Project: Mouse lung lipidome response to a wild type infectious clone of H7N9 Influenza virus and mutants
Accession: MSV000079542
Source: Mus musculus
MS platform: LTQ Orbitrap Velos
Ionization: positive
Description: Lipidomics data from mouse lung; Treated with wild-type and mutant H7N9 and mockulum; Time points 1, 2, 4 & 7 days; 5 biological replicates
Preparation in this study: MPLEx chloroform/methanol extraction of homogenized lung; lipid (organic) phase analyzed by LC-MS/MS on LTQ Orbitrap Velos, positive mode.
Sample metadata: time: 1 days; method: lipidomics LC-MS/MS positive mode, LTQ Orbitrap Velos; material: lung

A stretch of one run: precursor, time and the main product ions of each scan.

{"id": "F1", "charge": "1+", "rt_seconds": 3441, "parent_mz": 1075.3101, "data": [[1040.2362,100],[355.0963,32],[356.0842,24],[1039.2433,21],[429.1473,18],[357.0538,14],[430.1752,13],[505.2293,12],[431.1283,11],[503.2589,9],[283.0600,8],[506.1898,8],[282.0972,7],[432.1967,7],[504.3023,7],[1024.3099,7],[371.0977,6],[358.1193,6],[446.2423,6],[281.0377,5],[267.0352,5],[1040.8887,5],[342.0914,5],[445.2749,4],[268.9998,4]]}

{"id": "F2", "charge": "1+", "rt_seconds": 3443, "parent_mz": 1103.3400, "data": [[1040.2617,100],[355.0687,94],[503.1453,80],[430.3475,63],[429.0081,51],[281.0585,44],[357.1017,35],[341.0272,33],[373.1077,32],[342.1010,32],[371.0720,32],[356.0788,30],[372.2885,27],[505.2273,26],[447.2014,24],[506.1652,24],[577.1321,24],[282.0530,19],[445.0922,18],[818.2218,18],[575.8677,18],[267.0493,17],[446.3510,16],[358.1032,16],[431.0616,15],[344.1210,12],[504.1611,12],[284.0133,9]]}

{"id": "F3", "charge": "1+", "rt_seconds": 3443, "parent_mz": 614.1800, "data": [[357.0678,100],[359.0654,62],[358.0685,48],[287.0067,44],[149.0450,28],[221.0844,27],[356.0707,26],[223.0810,25],[301.0587,23],[355.0707,20],[283.0483,20],[285.0099,19],[151.0416,17],[286.0098,16],[404.9805,15],[288.0071,13],[222.0851,12],[289.0041,11],[239.0950,11],[241.0914,11],[299.0616,11],[402.9806,11],[300.0629,9],[268.9967,8],[303.0565,8],[419.0321,8],[403.9822,7],[420.9940,7]]}

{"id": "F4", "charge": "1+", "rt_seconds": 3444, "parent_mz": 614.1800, "data": [[357.1031,100],[359.1031,67],[358.1061,53],[356.1196,26],[355.1204,20],[581.1187,14],[597.1746,9],[373.1409,6],[283.0652,5],[223.0676,5]]}

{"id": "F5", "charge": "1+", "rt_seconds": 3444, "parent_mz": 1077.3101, "data": [[1042.0917,100],[357.1518,17],[356.1249,11],[431.1644,10],[506.1937,9],[505.1993,9],[355.1105,8],[358.1591,8],[432.1373,7],[359.1290,6],[430.1342,6],[373.1623,5],[504.2815,5],[342.0660,5],[283.0956,5],[1026.3481,5],[433.1004,4]]}

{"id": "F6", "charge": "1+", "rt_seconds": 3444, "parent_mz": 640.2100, "data": [[521.2012,100],[621.8281,73],[622.8487,64],[357.2011,51],[311.1697,42],[579.1637,36],[604.5045,33],[283.3277,33],[581.3495,31],[623.4742,26],[520.1201,24],[430.2419,22],[151.1353,22],[356.1448,20],[584.6017,15],[577.7245,15],[373.0971,14],[416.0841,12],[177.0995,12],[303.2271,12],[563.4079,12],[498.4326,11],[559.2413,11],[307.2398,11],[282.3344,10],[522.8429,10],[297.2025,10],[566.6013,9]]}

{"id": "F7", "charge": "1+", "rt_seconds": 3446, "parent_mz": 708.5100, "data": [[551.3279,100],[607.3908,66],[495.2657,59],[663.4526,15],[439.2023,5]]}

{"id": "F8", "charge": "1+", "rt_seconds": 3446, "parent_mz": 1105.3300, "data": [[1042.2183,100],[357.0730,82],[505.1273,66],[358.1761,65],[431.1720,55],[430.1801,51],[356.1359,46],[355.1596,42],[283.0550,41],[432.1896,40],[503.2473,36],[429.1814,35],[581.2261,35],[373.1884,29],[281.0353,27],[359.1112,25],[251.1071,23],[579.0455,22],[504.1249,20],[433.2934,20],[369.2921,18],[1041.2185,17],[449.1788,17],[341.1307,16],[1073.1538,16],[596.3243,15],[360.0813,15],[268.0759,15]]}

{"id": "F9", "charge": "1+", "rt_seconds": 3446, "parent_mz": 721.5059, "data": [[184.0731,100],[185.0767,29],[186.0776,22]]}

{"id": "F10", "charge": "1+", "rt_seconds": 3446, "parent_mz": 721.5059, "data": [[184.0515,100],[184.9716,34],[185.9718,24],[480.3853,8],[481.2901,7],[580.5824,7],[482.3187,6]]}

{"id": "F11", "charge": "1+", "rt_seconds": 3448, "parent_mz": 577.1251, "data": [[355.0859,100],[221.0547,89],[415.0648,66],[281.0685,45],[489.1689,39],[558.6569,32],[559.6071,18],[239.2856,6],[415.8910,5],[503.5823,4]]}

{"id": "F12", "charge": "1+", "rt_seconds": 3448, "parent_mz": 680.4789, "data": [[663.5015,100],[662.5981,94],[535.5924,59],[557.6709,47],[583.6666,43],[624.5103,40],[617.6705,28],[561.6119,25],[539.4893,16],[537.4579,14],[635.8077,14],[309.2159,12],[510.3341,12],[622.5040,11],[623.5784,11],[625.4174,11],[441.3706,10],[184.1371,9],[664.3563,9],[552.3754,9],[634.6026,9],[282.2510,9],[185.1895,8],[398.0643,8],[627.6165,8],[554.5013,8],[568.2897,8],[599.4468,7]]}

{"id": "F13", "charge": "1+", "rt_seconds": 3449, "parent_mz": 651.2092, "data": [[341.3103,100],[633.5128,84],[632.6401,53],[605.6534,50],[604.7159,40],[340.3454,31],[588.6148,28],[367.3862,27],[593.5337,27],[221.1317,26],[591.4357,24],[173.1523,23],[377.2597,22],[355.1114,22],[519.2833,21],[185.1261,19],[607.4968,17],[545.8969,17],[609.7666,16],[295.7149,16],[325.3961,15],[489.2282,15],[257.1638,15],[203.9766,15],[553.4576,15],[595.2877,15],[157.0801,14],[541.6162,14]]}

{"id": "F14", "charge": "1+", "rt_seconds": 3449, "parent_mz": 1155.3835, "data": [[1138.7750,100],[898.0510,29],[806.9614,27],[1120.5814,27],[867.1355,24],[775.7426,21],[812.8805,19],[1048.9750,15],[955.0166,15],[969.6692,14],[915.1414,13],[979.8384,12],[1040.0840,12],[1013.9158,12],[778.7209,12],[1096.6890,7],[283.1657,7],[251.9289,6],[297.3087,5]]}

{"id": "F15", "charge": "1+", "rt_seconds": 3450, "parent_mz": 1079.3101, "data": [[1079.3215,100],[1044.2893,2],[1043.5564,1]]}

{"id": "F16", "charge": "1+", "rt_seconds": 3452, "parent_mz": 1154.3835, "data": [[1137.8958,100],[600.7222,68],[1095.1150,50],[739.4366,49],[718.6573,41],[912.1871,41],[974.9390,40],[1119.4830,39],[816.3843,39],[1137.0162,38],[783.6674,33],[746.7173,29],[326.8508,29],[756.6431,28],[388.3945,26],[776.4736,25],[759.8042,16],[1038.4315,16],[924.6323,14],[570.2069,13],[281.9936,10],[836.8710,10],[873.9918,10],[669.9292,10],[1010.7548,8]]}

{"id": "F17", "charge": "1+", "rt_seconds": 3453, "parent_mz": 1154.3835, "data": [[1136.0699,100],[951.7572,94],[1037.4745,89],[929.4622,79],[1137.4546,78],[799.8887,72],[970.2051,56],[1065.8932,55],[853.6338,55],[775.9866,49],[355.0595,47],[921.3689,46],[1048.0725,46],[872.4008,45],[339.1091,44],[927.2715,44],[859.0135,41],[281.0964,40],[575.1058,40],[453.2899,40],[588.6046,39],[475.0977,39],[1013.9780,37],[577.3655,37],[341.1202,36],[1119.9955,34],[634.3446,33],[745.0085,30]]}

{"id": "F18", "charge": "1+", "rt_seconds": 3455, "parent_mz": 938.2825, "data": [[429.1751,100],[889.2390,76],[355.1076,53],[903.3502,50],[651.1556,22],[445.0720,15],[340.9917,15],[371.3711,14],[920.9150,10],[681.3401,9],[519.1383,9],[902.3611,8],[266.9482,6],[503.0720,6],[880.4309,5],[223.0774,5],[888.1730,5],[799.1730,5],[832.9194,4]]}

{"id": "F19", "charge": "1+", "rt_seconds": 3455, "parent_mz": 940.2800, "data": [[891.3353,100],[905.2931,87],[430.1277,56],[429.1842,43],[355.0930,36],[431.1336,30],[505.2134,25],[356.1279,24],[357.1160,22],[371.1973,19],[881.5890,16],[341.0194,15],[519.1616,15],[266.9257,15],[890.6228,12],[372.1320,11],[446.0710,11],[647.4459,8],[268.9778,8],[280.9962,8],[595.2026,8],[653.0398,7],[445.0915,7],[447.1816,7],[579.1303,6],[880.4727,6],[438.0428,6],[651.1469,6]]}

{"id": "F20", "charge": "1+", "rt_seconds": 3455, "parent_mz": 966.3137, "data": [[429.0759,100],[355.0498,50],[889.0813,35],[341.0479,14],[903.1469,13],[371.1484,13],[503.1228,12],[445.1360,10],[281.0497,9],[519.2072,7],[947.8828,6],[651.1677,5],[266.9584,5],[324.9764,4]]}

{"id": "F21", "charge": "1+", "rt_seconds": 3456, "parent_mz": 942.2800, "data": [[893.1211,100],[907.3521,99],[430.1610,75],[431.1745,64],[432.1157,59],[891.7294,40],[355.0513,32],[429.2261,32],[924.7252,28],[357.1157,26],[504.1244,24],[265.0293,24],[595.1948,22],[433.1763,22],[897.8910,22],[653.1887,21],[579.4564,20],[375.0969,16],[505.0181,15],[447.0253,15],[883.8551,14],[624.6774,14],[886.8408,14],[521.2396,13],[857.6184,12],[359.0850,12],[444.9360,12],[882.9137,12]]}

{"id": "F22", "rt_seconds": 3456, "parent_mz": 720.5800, "data": [[184.0358,100],[185.0194,33],[186.0455,12],[579.6896,11],[480.3716,5]]}

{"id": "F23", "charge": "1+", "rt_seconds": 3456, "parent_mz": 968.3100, "data": [[429.0401,100],[431.1371,87],[891.2709,69],[355.0976,49],[430.0330,46],[357.1266,43],[905.3242,39],[356.1113,32],[341.0491,20],[373.0822,20],[446.2021,19],[343.1141,19],[504.0935,18],[372.1570,18],[445.2166,17],[371.1193,17],[342.0083,17],[503.1258,14],[447.1741,13],[325.0130,12],[949.7501,11],[890.6278,10],[505.1262,9],[578.3755,9],[281.0518,8],[266.9659,8],[870.8857,7],[415.1101,7]]}

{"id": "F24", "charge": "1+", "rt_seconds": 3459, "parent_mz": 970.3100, "data": [[893.1938,100],[431.1771,89],[357.2024,62],[429.1595,58],[358.1382,39],[432.2873,29],[355.0967,25],[356.0955,24],[907.0338,23],[430.0522,22],[809.0017,14],[443.4227,14],[359.1151,12],[433.2183,12],[522.3005,12],[251.0258,12],[891.5291,12],[802.1820,11],[342.0855,11],[445.1661,11],[342.9402,10],[373.1676,10],[345.0602,9],[371.2766,9],[223.1204,9],[343.9825,8],[417.2645,8],[269.0333,8]]}

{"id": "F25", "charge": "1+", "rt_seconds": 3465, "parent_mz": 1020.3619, "data": [[1002.7004,100],[960.1725,65],[720.5548,46],[849.4036,39],[957.9282,36],[991.8469,35],[933.1302,32],[962.9299,31],[1003.8036,29],[365.0110,28],[925.2585,27],[988.9175,27],[738.5730,26],[753.8369,26],[747.7219,26],[884.9849,24],[549.0521,24],[529.4904,23],[760.7821,23],[491.2397,21],[313.3596,20],[664.2212,20],[940.0607,19],[748.4193,18],[956.8163,18],[317.2502,18],[757.3441,18],[409.7304,18]]}

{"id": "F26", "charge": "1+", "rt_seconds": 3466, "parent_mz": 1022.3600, "data": [[1004.0328,100],[1005.0959,82],[649.0375,65],[962.0768,57],[959.0630,53],[942.0233,50],[713.1632,47],[623.0125,47],[927.4351,46],[685.7194,46],[760.9558,44],[690.4648,39],[468.4528,38],[790.5469,38],[390.3220,38],[567.1735,36],[571.9979,30],[962.8846,29],[845.8164,29],[934.0570,26],[875.8445,26],[615.5643,26],[945.9236,26],[957.8152,25],[808.3627,25],[881.8910,24],[990.6206,24],[804.6537,23]]}

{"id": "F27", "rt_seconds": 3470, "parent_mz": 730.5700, "data": [[589.6201,100],[391.3332,29],[392.3138,26],[712.6899,18],[390.3107,17],[365.2895,15],[393.3228,14],[366.3047,12],[364.2998,10],[394.3243,9],[339.3217,6],[340.3107,6],[341.3255,5]]}

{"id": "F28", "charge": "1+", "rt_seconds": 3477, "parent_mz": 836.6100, "data": [[651.5349,100],[183.9677,75],[776.5614,57],[777.5271,26],[652.5220,9],[778.5834,8],[775.5990,5],[355.0330,4],[447.1154,4]]}

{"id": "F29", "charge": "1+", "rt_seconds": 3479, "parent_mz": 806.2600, "data": [[237.0792,100],[239.0757,28],[238.0796,26],[184.0731,21],[311.0981,6]]}

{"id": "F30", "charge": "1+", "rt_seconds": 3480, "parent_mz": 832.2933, "data": [[649.5151,100],[184.0731,76],[146.9818,49],[773.5070,11],[355.0705,11],[627.5338,11],[237.0788,9],[341.3058,8],[648.5659,7],[299.0613,6],[221.0840,6],[281.0506,4],[185.0772,4]]}
